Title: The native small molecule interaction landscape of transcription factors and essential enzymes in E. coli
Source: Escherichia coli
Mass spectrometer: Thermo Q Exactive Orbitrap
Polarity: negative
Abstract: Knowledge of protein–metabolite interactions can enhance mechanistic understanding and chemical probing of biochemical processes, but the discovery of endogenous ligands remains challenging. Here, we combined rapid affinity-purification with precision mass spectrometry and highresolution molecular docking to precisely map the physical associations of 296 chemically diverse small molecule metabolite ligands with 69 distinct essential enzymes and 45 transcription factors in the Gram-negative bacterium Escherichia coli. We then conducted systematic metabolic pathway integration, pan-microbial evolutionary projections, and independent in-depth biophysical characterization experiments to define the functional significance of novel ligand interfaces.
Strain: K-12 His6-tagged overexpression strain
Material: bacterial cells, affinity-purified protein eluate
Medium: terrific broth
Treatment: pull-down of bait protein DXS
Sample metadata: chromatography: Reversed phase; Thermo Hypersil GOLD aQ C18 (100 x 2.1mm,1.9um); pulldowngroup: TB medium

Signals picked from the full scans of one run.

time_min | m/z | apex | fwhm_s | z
1.49 | 242.220 | 3.0e4 | 310 | -
1.51 | 166.043 | 2.8e4 | 23 | -
1.51 | 114.935 | 2.7e4 | 9 | -
1.53 | 873.701 | 2.8e4 | 14 | -
1.55 | 156.920 | 6.9e4 | 69 | -
1.55 | 259.118 | 5.4e4 | 33 | -
1.55 | 214.832 | 4.5e4 | 12 | -
1.55 | 261.134 | 4.1e4 | 15 | -
1.55 | 275.113 | 2.8e4 | 11 | -
1.55 | 144.073 | 2.2e4 | 292 | -
1.57 | 245.102 | 5.8e4 | 17 | -
1.57 | 273.098 | 2.5e4 | 13 | -
1.57 | 216.087 | 2.0e4 | 7 | -
1.57 | 245.066 | 2.0e4 | 8 | -
1.59 | 125.899 | 1.2e5 | 17 | -
1.59 | 277.129 | 1.1e5 | 12 | -
1.59 | 198.040 | 6.9e4 | 11 | -
1.59 | 126.091 | 4.7e4 | 14 | -
1.59 | 289.129 | 4.6e4 | 25 | -
1.59 | 212.834 | 3.9e4 | 10 | -
1.59 | 168.029 | 3.9e4 | 14 | -
1.59 | 241.976 | 3.6e4 | 25 | -
1.59 | 247.082 | 3.4e4 | 16 | -
1.59 | 169.848 | 3.4e4 | 14 | -
1.61 | 150.947 | 8.1e4 | 15 | -
1.61 | 152.034 | 5.6e4 | 20 | -
1.61 | 228.123 | 2.9e4 | 9 | -
1.61 | 209.118 | 1.8e4 | 116 | -
1.61 | 247.009 | 1.7e4 | 15 | -
1.63 | 239.092 | 2.1e4 | 15 | -
1.65 | 228.965 | 1.8e4 | 15 | -
1.67 | 174.949 | 2.0e4 | 130 | -
1.72 | 125.899 | 5.0e4 | 9 | -
1.72 | 152.977 | 1.8e4 | 9 | -
1.72 | 255.160 | 1.7e4 | 104 | -
1.72 | 270.215 | 1.6e4 | 8 | -
1.74 | 190.980 | 2.2e4 | 215 | -
1.74 | 214.942 | 1.9e4 | 33 | -
1.74 | 165.091 | 1.9e4 | 168 | -
1.74 | 1109.633 | 1.7e4 | 13 | -
